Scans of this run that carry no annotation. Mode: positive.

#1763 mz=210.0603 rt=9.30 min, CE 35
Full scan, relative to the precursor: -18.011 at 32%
n	Peak m/z	I(rel)
1	192.908	1000
2	175.053	53

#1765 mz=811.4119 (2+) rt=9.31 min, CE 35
n	Peak m/z	I(rel)
1	737.010	1000
2	680.075	615
3	736.307	507
4	666.168	215
5	1164.505	184
6	1165.546	170
7	788.187	166
8	680.995	158
9	722.762	134
10	793.151	83
11	789.073	78
12	1222.539	73
13	727.705	69
14	1065.430	69
15	737.942	69
16	1221.473	65
17	801.987	64
18	723.588	59

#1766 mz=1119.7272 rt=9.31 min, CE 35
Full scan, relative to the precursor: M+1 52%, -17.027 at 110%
n	Peak m/z	I(rel)
1	1061.797	1000

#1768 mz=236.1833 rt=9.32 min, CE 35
n	Peak m/z	I(rel)
1	86.100	1000
2	87.091	657
3	166.067	177

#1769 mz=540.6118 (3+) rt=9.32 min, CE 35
n	Peak m/z	I(rel)
1	736.299	1000
2	497.065	396
3	780.303	395
4	737.007	375
5	471.949	173
6	339.110	167
7	494.576	156
8	251.402	112

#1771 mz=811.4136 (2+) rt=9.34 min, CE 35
n	Peak m/z	I(rel)
1	736.715	1000
2	680.539	354
3	679.858	207
4	737.521	182
5	722.746	160
6	788.244	147
7	1165.556	141
8	1164.526	115
9	666.166	107
10	793.490	92
11	1065.514	68
12	789.009	68
13	1066.498	66
14	1221.656	51
15	1222.583	50
16	1166.589	38
17	994.505	35
18	801.818	32

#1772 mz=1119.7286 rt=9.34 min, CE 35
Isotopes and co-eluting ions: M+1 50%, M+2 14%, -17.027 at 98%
n	Peak m/z	I(rel)
1	602.497	1000

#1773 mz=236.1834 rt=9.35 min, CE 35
n	Peak m/z	I(rel)
1	86.099	1000
2	87.122	581
3	166.091	160

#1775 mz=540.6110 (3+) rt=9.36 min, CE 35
n	Peak m/z	I(rel)
1	736.352	1000
2	378.028	391
3	523.211	347
4	465.114	337
5	479.949	292
6	480.850	269
7	521.905	215
8	527.465	197
9	393.230	186
10	442.216	173
11	410.768	149
12	471.952	136
13	626.317	99
14	395.163	62
15	327.386	50
16	525.047	45
17	346.820	33

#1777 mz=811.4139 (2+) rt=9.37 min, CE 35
n	Peak m/z	I(rel)
1	736.693	1000
2	680.135	477
3	737.521	183
4	1164.562	130
5	1165.570	130
6	788.514	127
7	722.641	111
8	666.153	108
9	680.930	88
10	794.076	82
11	1065.527	65
12	793.216	61
13	787.793	60
14	1222.598	50
15	1221.490	49
16	728.135	45
17	801.772	45
18	1066.519	44

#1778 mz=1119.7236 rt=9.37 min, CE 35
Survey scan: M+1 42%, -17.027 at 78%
n	Peak m/z	I(rel)
1	1076.404	1000
2	649.393	528
3	980.807	378
4	961.269	294

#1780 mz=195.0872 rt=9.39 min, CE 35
n	Peak m/z	I(rel)
1	138.109	1000
2	177.045	43

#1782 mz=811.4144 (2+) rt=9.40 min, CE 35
n	Peak m/z	I(rel)
1	736.684	1000
2	680.344	607
3	737.472	310
4	788.287	165
5	1165.557	134
6	722.721	121
7	666.182	100
8	1164.551	98
9	793.716	77
10	1222.574	71
11	789.017	68
12	1066.452	66
13	1166.556	62
14	723.484	49
15	801.997	47
16	1065.469	42
17	1221.589	33
18	727.786	32

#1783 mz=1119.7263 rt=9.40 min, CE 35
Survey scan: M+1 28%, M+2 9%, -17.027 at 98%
n	Peak m/z	I(rel)
1	1076.251	1000
2	1061.354	714
3	834.562	688
4	393.230	423

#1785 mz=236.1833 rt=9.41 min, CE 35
n	Peak m/z	I(rel)
1	87.111	1000
2	166.139	282

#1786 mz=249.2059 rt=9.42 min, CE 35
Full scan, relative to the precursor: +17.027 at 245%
n	Peak m/z	I(rel)
1	173.042	1000
2	115.074	247
3	117.112	125
4	230.990	83
5	175.105	63
6	193.116	23

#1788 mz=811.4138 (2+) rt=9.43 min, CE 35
n	Peak m/z	I(rel)
1	736.697	1000
2	680.456	454
3	737.430	420
4	1165.543	180
5	788.148	156
6	679.760	147
7	722.804	137
8	666.601	136
9	793.662	124
10	1164.522	111
11	1222.505	101
12	788.960	85
13	1066.462	70
14	1166.543	69
15	727.998	58
16	1065.386	46
17	1221.497	43
18	665.813	41

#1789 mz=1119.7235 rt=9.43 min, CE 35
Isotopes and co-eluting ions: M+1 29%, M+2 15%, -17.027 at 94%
n	Peak m/z	I(rel)
1	665.477	1000
2	1092.783	615
3	1055.588	456

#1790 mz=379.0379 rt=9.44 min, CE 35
n	Peak m/z	I(rel)
1	310.946	1000
2	309.981	318

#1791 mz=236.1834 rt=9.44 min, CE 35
n	Peak m/z	I(rel)
1	166.081	1000
2	151.110	111
3	218.124	31
4	221.171	27
5	219.159	23

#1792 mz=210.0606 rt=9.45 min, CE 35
n	Peak m/z	I(rel)
1	192.937	1000
2	175.029	57

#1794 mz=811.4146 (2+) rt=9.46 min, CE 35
n	Peak m/z	I(rel)
1	736.655	1000
2	680.162	459
3	737.483	207
4	788.225	161
5	1165.578	138
6	1164.512	126
7	666.135	115
8	793.410	107
9	722.646	98
10	680.996	91
11	789.165	63
12	1065.520	60
13	1066.540	55
14	1222.670	53
15	728.090	47
16	1166.656	42
17	1221.575	39
18	801.759	39

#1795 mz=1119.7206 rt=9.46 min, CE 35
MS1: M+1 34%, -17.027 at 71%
n	Peak m/z	I(rel)
1	1005.803	1000
2	1020.565	608
3	667.345	525

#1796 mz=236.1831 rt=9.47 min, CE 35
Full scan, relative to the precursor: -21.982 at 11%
n	Peak m/z	I(rel)
1	166.105	1000
2	218.265	107
3	151.105	95
4	221.201	85
5	219.042	64
6	179.228	28
7	208.057	23

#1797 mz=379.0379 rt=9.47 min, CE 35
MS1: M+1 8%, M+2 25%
n	Peak m/z	I(rel)
1	310.990	1000
2	309.998	315

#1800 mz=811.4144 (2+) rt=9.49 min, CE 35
n	Peak m/z	I(rel)
1	736.652	1000
2	680.474	445
3	737.478	289
4	788.240	210
5	679.742	204
6	666.240	172
7	1165.530	141
8	1164.547	131
9	723.060	104
10	793.648	97
11	1222.546	80
12	1066.457	55
13	1221.559	51
14	1065.470	50
15	801.748	47
16	789.039	46
17	1166.526	45
18	727.785	39

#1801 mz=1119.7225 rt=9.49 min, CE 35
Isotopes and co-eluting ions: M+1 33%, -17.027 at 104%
n	Peak m/z	I(rel)
1	910.268	1000

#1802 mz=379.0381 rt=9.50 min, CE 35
n	Peak m/z	I(rel)
1	310.958	1000
2	309.976	319

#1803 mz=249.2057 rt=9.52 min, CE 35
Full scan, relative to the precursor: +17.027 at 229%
n	Peak m/z	I(rel)
1	173.015	1000
2	114.984	336
3	117.126	112
4	230.977	84
5	175.056	70
6	101.140	68
7	86.111	27
8	193.067	22

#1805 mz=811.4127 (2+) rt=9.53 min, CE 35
n	Peak m/z	I(rel)
1	736.714	1000
2	680.181	509
3	737.497	305
4	788.521	198
5	1165.557	164
6	680.941	142
7	722.756	127
8	1164.631	99
9	666.489	91
10	793.574	85
11	1222.555	72
12	1065.407	69
13	1066.502	63
14	1221.636	60
15	787.872	59
16	801.763	55
17	727.867	51
18	723.521	51

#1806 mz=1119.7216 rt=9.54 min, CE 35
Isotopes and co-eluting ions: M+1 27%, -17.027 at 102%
n	Peak m/z	I(rel)
1	917.788	1000
2	988.040	112

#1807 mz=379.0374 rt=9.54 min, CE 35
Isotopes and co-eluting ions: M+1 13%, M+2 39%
n	Peak m/z	I(rel)
1	310.980	1000
2	310.019	382

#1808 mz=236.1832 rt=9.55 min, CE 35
n	Peak m/z	I(rel)
1	166.099	1000
2	151.077	137
3	190.108	57
4	159.111	52
5	194.827	21

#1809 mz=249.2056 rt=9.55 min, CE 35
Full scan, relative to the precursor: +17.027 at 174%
n	Peak m/z	I(rel)
1	173.113	1000
2	115.071	262
3	117.057	114
4	230.956	92
5	175.031	66

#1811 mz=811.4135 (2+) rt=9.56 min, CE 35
n	Peak m/z	I(rel)
1	736.707	1000
2	680.172	544
3	737.468	278
4	788.236	182
5	722.692	144
6	1165.535	127
7	1164.514	121
8	680.956	111
9	666.102	93
10	793.938	88
11	789.123	86
12	1222.694	72
13	1066.480	68
14	1065.591	67
15	793.195	66
16	728.241	56
17	802.040	51
18	666.799	50

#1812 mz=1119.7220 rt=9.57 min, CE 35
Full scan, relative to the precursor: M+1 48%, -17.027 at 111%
n	Peak m/z	I(rel)
1	648.425	1000
2	681.428	948

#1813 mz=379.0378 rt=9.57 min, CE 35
n	Peak m/z	I(rel)
1	311.039	1000
2	310.058	421

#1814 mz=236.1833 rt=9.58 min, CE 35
n	Peak m/z	I(rel)
1	166.091	1000
2	151.157	95
3	159.177	76
4	217.985	42

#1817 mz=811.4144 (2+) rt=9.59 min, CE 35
n	Peak m/z	I(rel)
1	736.997	1000
2	736.328	643
3	680.097	574
4	788.549	198
5	1164.563	167
6	1165.563	165
7	666.093	147
8	722.598	144
9	681.017	123
10	787.848	108
11	793.332	100
12	1222.607	69
13	801.701	68
14	1066.490	66
15	1221.549	66
16	1065.559	66
17	1166.530	64
18	728.019	54

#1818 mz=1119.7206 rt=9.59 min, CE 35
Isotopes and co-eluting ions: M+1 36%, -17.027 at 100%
n	Peak m/z	I(rel)
1	1008.524	1000
2	833.709	527

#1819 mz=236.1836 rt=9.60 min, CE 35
n	Peak m/z	I(rel)
1	166.125	1000
2	151.197	63
3	179.204	53
4	158.951	50
5	221.214	44
6	190.129	31
7	207.952	25
8	195.030	22

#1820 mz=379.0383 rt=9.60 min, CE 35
n	Peak m/z	I(rel)
1	310.963	1000
2	309.955	316

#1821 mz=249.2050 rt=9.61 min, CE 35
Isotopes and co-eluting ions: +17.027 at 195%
n	Peak m/z	I(rel)
1	173.040	1000
2	115.053	342
3	117.089	142
4	231.026	109
5	174.929	86
6	101.102	39
7	203.013	38
8	193.192	36
9	191.137	24
10	189.187	22

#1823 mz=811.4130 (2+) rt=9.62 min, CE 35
n	Peak m/z	I(rel)
1	736.639	1000
2	680.074	455
3	788.171	209
4	737.461	204
5	1164.525	150
6	666.095	132
7	1165.533	125
8	680.970	113
9	722.345	98
10	723.075	90
11	793.158	75
12	1222.482	69
13	1221.503	61
14	1065.423	58
15	801.896	57
16	1066.469	54
17	793.990	50
18	994.455	42

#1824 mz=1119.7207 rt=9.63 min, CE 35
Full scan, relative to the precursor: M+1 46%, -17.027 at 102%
n	Peak m/z	I(rel)
1	764.732	1000
2	672.284	955
3	1070.576	155

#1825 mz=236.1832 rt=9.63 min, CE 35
n	Peak m/z	I(rel)
1	151.174	1000
2	180.103	678
3	221.159	609
4	159.041	480
5	189.966	354
6	179.125	124
7	175.846	122
8	228.959	87
9	131.088	84
10	130.088	56
11	107.126	43
12	204.037	28
13	226.986	26
14	122.058	22
15	167.949	20

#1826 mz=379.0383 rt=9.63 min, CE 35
n	Peak m/z	I(rel)
1	310.997	1000
2	310.005	291

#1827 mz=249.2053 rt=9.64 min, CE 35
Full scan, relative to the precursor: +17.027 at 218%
n	Peak m/z	I(rel)
1	173.200	1000
2	115.067	375
3	231.161	109
4	175.084	87
5	100.998	83
6	133.123	24

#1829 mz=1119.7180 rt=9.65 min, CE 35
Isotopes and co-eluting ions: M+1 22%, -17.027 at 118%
n	Peak m/z	I(rel)
1	367.414	1000

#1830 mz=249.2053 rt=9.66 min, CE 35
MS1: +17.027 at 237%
n	Peak m/z	I(rel)
1	172.995	1000
2	115.055	283
3	117.102	132
4	230.970	106
5	174.920	88
6	101.135	44
7	193.201	26
8	132.915	23
9	202.933	21

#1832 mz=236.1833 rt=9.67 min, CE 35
n	Peak m/z	I(rel)
1	166.201	1000
2	151.110	80
3	159.175	65
4	195.047	64
5	190.803	39
6	218.906	31
7	179.974	26
8	221.142	23

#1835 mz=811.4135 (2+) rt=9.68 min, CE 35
n	Peak m/z	I(rel)
1	736.918	1000
2	680.205	353
3	788.456	158
4	666.201	139
5	722.767	128
6	1165.618	123
7	680.945	95
8	1164.615	83
9	1066.486	72
10	1222.496	48
11	1166.573	45
12	794.125	42
13	1065.409	34
14	1221.694	34
15	728.629	33
16	789.406	33
17	723.444	31
18	667.003	31

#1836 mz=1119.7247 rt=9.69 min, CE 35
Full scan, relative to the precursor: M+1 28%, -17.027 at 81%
n	Peak m/z	I(rel)
1	1059.603	1000
2	1078.783	811

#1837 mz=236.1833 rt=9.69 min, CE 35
n	Peak m/z	I(rel)
1	86.118	1000

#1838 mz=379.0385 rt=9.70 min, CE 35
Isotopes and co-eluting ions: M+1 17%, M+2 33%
n	Peak m/z	I(rel)
1	310.950	1000
2	309.921	295

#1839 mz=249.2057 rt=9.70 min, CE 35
n	Peak m/z	I(rel)
1	173.086	1000
2	115.142	267
3	230.977	137
4	117.121	104
5	174.831	63
6	101.064	59
7	86.107	37
8	189.118	32
9	193.130	28
10	202.960	27

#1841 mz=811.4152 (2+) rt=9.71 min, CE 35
n	Peak m/z	I(rel)
1	736.651	1000
2	680.165	505
3	737.404	342
4	788.227	200
5	666.148	174
6	1165.531	145
7	722.817	137
8	1164.564	100
9	680.879	90
10	1065.509	79
11	788.904	59
12	1222.635	58
13	1221.490	57
14	1166.570	57
15	1066.608	54
16	793.746	50
17	793.111	50
18	723.512	49

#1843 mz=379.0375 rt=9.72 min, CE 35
n	Peak m/z	I(rel)
1	311.010	1000
2	310.043	353

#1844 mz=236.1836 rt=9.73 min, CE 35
n	Peak m/z	I(rel)
1	166.115	1000
2	151.187	66
3	159.129	61
4	194.980	50
5	180.023	34
6	217.940	33
7	218.981	33
8	177.049	25
9	221.224	25

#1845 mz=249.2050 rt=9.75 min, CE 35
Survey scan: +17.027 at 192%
n	Peak m/z	I(rel)
1	115.053	1000
2	117.101	411
3	231.091	315
4	175.019	260
5	101.044	224
6	191.032	57
7	193.016	51
8	133.044	38
9	189.142	29
10	221.113	28
11	158.937	24
12	203.176	24

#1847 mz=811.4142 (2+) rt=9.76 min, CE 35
n	Peak m/z	I(rel)
1	736.630	1000
2	680.281	621
3	737.516	278
4	788.315	198
5	1165.652	155
6	666.227	138
7	1164.528	126
8	722.713	101
9	793.592	93
10	1066.587	55
11	1222.626	52
12	1065.408	50
13	727.894	47
14	723.524	46
15	801.909	37
16	1221.524	37
17	1166.726	33
18	789.077	31

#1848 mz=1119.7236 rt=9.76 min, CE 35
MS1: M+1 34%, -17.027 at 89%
n	Peak m/z	I(rel)
1	848.696	1000
2	877.703	659

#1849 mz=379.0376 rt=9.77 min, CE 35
n	Peak m/z	I(rel)
1	310.983	1000
2	309.976	321

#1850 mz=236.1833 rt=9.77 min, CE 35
n	Peak m/z	I(rel)
1	86.116	1000
2	166.168	160

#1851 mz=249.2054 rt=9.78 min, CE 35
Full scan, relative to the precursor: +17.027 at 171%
n	Peak m/z	I(rel)
1	173.028	1000
2	117.118	111
3	231.021	101
4	175.095	66
5	101.086	65

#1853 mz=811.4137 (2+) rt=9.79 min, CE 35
n	Peak m/z	I(rel)
1	736.651	1000
2	680.184	450
3	737.473	231
4	788.549	166
5	722.666	134
6	1165.496	128
7	680.980	115
8	1164.530	115
9	666.479	105
10	794.075	76
11	1222.542	67
12	1065.485	63
13	727.937	56
14	723.462	55
15	1221.582	51
16	1066.444	46
17	787.804	44
18	793.182	43

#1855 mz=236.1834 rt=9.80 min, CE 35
n	Peak m/z	I(rel)
1	86.120	1000
2	166.198	166

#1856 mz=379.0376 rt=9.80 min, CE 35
n	Peak m/z	I(rel)
1	310.952	1000
2	310.001	332

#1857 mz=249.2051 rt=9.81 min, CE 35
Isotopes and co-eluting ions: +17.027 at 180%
n	Peak m/z	I(rel)
1	173.031	1000
2	115.131	296
3	231.064	160
4	117.107	121
5	175.075	90
6	193.182	27
7	203.242	24

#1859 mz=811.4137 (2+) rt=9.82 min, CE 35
n	Peak m/z	I(rel)
1	736.635	1000
2	680.130	463
3	737.471	195
4	788.177	163
5	1164.503	156
6	723.031	135
7	1165.544	120
8	666.140	116
9	793.633	89
10	680.948	82
11	1221.593	75
12	1065.521	63
13	994.495	54
14	1222.586	53
15	788.999	49
16	727.745	48
17	801.650	47
18	1066.538	44

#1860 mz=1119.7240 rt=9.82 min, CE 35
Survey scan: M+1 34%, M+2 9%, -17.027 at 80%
n	Peak m/z	I(rel)
1	1091.445	1000
2	833.616	837

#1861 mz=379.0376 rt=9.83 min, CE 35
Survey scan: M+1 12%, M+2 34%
n	Peak m/z	I(rel)
1	310.989	1000
2	310.016	295

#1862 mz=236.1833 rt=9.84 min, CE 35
n	Peak m/z	I(rel)
1	166.180	1000
2	151.130	110
3	218.083	71
4	180.170	55
5	159.143	24
6	208.102	22

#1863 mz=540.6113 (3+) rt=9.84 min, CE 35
n	Peak m/z	I(rel)
1	736.273	1000
2	736.928	170
3	523.501	166
4	491.188	156
5	497.980	107
6	405.681	106
7	457.774	90
8	609.373	72
9	450.634	72
10	512.055	54
11	472.082	51
12	505.365	44
13	411.100	43
14	492.253	39
15	294.249	35
16	503.525	31
17	522.372	28
18	810.659	28

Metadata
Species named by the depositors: Brassica oleracea var. capitata
Mass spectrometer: LTQ-FT (Thermo Fisher Scientific)
Sample: tissue: leaf; cultivar: T-767; organism: Brassica oleracea var. capitata
Dataset: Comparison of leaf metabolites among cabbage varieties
